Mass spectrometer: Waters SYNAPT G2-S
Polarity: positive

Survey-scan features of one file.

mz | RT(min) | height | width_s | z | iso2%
267.274 | 12.51 | 2.4e2 | 13 | - | -
325.277 | 12.51 | 2.3e2 | 4 | - | -
604.314 | 12.51 | 2.1e2 | 4 | - | -
628.605 | 12.52 | 5.5e2 | 5 | - | -
840.587 | 12.52 | 4.0e2 | 16 | - | -
602.538 | 12.52 | 4.0e2 | 5 | - | -
628.963 | 12.52 | 2.6e2 | 7 | - | -
772.631 | 12.52 | 2.3e2 | 2 | - | -
810.570 | 12.53 | 5.0e2 | 3 | - | -
759.585 | 12.53 | 4.8e2 | 5 | - | -
468.398 | 12.53 | 4.3e2 | 8 | - | -
187.150 | 12.53 | 4.2e2 | 7 | - | -
526.444 | 12.53 | 3.7e2 | 4 | - | -
602.530 | 12.53 | 3.6e2 | 8 | - | -
928.536 | 12.53 | 3.6e2 | 4 | - | -
611.554 | 12.53 | 2.7e2 | 6 | - | -
627.452 | 12.53 | 2.3e2 | 4 | - | -
827.580 | 12.53 | 2.3e2 | 3 | - | -
316.292 | 12.53 | 1.8e2 | 5 | - | -
766.541 | 12.54 | 5.5e2 | 9 | 1 | -
932.539 | 12.54 | 4.8e2 | 3 | - | -
499.369 | 12.54 | 4.3e2 | 6 | - | -
625.538 | 12.54 | 3.5e2 | 6 | - | -
900.693 | 12.54 | 3.0e2 | 5 | - | -
927.734 | 12.55 | 5.0e2 | 1 | - | -
628.648 | 12.55 | 4.2e2 | 8 | - | -
739.547 | 12.55 | 3.6e2 | 10 | - | -
628.864 | 12.55 | 3.6e2 | 10 | - | -
926.711 | 12.55 | 3.6e2 | 3 | - | -
531.413 | 12.55 | 3.3e2 | 4 | - | -
496.349 | 12.55 | 2.2e2 | 4 | - | -
933.641 | 12.56 | 4.9e2 | 31 | - | -
510.699 | 12.56 | 4.0e2 | 12 | - | -
629.621 | 12.56 | 2.9e2 | 5 | - | -
628.844 | 12.56 | 2.8e2 | 3 | - | -
764.657 | 12.56 | 5.3e2 | 5 | - | -
723.513 | 12.56 | 5.3e2 | 8 | - | -
688.172 | 12.56 | 4.5e2 | 24 | - | -
385.304 | 12.56 | 3.7e2 | 3 | - | -
929.554 | 12.56 | 3.6e2 | 7 | - | -
902.551 | 12.56 | 3.5e2 | 7 | - | -
933.568 | 12.56 | 3.5e2 | 3 | - | -
479.384 | 12.56 | 3.3e2 | 3 | - | -
811.545 | 12.56 | 3.3e2 | 17 | - | -
325.222 | 12.56 | 3.0e2 | 3 | - | -
948.815 | 12.56 | 2.7e2 | 5 | - | -
439.348 | 12.56 | 2.7e2 | 8 | - | -
852.515 | 12.56 | 2.4e2 | 4 | - | -
590.498 | 12.56 | 2.3e2 | 5 | - | -
337.280 | 12.57 | 5.6e2 | 20 | - | -
702.515 | 12.57 | 5.1e2 | 3 | - | -
722.517 | 12.57 | 4.9e2 | 15 | - | -
604.309 | 12.57 | 4.6e2 | 12 | - | -
810.577 | 12.57 | 4.5e2 | 15 | - | -
453.294 | 12.57 | 4.3e2 | 6 | - | -
678.490 | 12.57 | 4.2e2 | 13 | - | -
767.556 | 12.57 | 4.0e2 | 17 | - | -
1021.391 | 12.57 | 3.6e2 | 6 | - | -
667.539 | 12.57 | 3.6e2 | 8 | - | -
629.602 | 12.57 | 3.0e2 | 9 | - | -
301.146 | 12.57 | 2.6e2 | 7 | - | -
628.106 | 12.57 | 2.6e2 | 4 | - | -
118.068 | 12.57 | 2.5e2 | 12 | - | -
739.639 | 12.57 | 2.4e2 | 12 | - | -
525.386 | 12.57 | 2.0e2 | 10 | - | -
928.744 | 12.58 | 5.0e2 | 15 | - | -
187.148 | 12.58 | 4.4e2 | 9 | - | -
808.592 | 12.58 | 2.5e2 | 6 | - | -
667.548 | 12.58 | 1.9e2 | 7 | - | -
615.539 | 12.59 | 3.2e2 | 7 | - | -
851.579 | 12.59 | 3.0e2 | 12 | - | -
797.557 | 12.59 | 3.0e2 | 7 | - | -
360.370 | 12.59 | 2.8e2 | 8 | - | -
369.132 | 12.59 | 2.4e2 | 6 | - | -
951.548 | 12.59 | 2.1e2 | 7 | - | -
913.599 | 12.59 | 5.0e2 | 12 | - | -
601.523 | 12.59 | 4.8e2 | 9 | - | -
663.471 | 12.59 | 3.6e2 | 8 | - | -
628.901 | 12.59 | 3.1e2 | 5 | - | -
343.234 | 12.59 | 2.9e2 | 9 | - | -
629.717 | 12.59 | 2.8e2 | 8 | - | -
949.528 | 12.59 | 2.5e2 | 5 | - | -
603.605 | 12.59 | 2.5e2 | 6 | - | -
384.574 | 12.63 | 5.5e2 | 8 | - | -
171.153 | 12.63 | 4.1e2 | 30 | - | -
791.570 | 12.63 | 3.2e2 | 11 | - | -
947.820 | 12.63 | 2.2e2 | 8 | - | -
151.100 | 12.65 | 5.6e2 | 8 | - | -
929.754 | 12.65 | 3.7e2 | 6 | - | -
605.484 | 12.65 | 3.4e2 | 7 | - | -
425.333 | 12.65 | 3.4e2 | 14 | - | -
858.551 | 12.65 | 3.0e2 | 6 | - | -
628.337 | 12.65 | 2.7e2 | 8 | - | -
684.587 | 12.65 | 2.1e2 | 7 | - | -
628.740 | 12.66 | 4.6e2 | 8 | - | -
628.775 | 12.66 | 3.6e2 | 12 | - | -
95.088 | 12.66 | 2.9e2 | 9 | - | -
948.523 | 12.66 | 2.4e2 | 13 | - | -
790.563 | 12.68 | 4.7e2 | 26 | - | -
601.540 | 12.68 | 4.5e2 | 6 | - | -
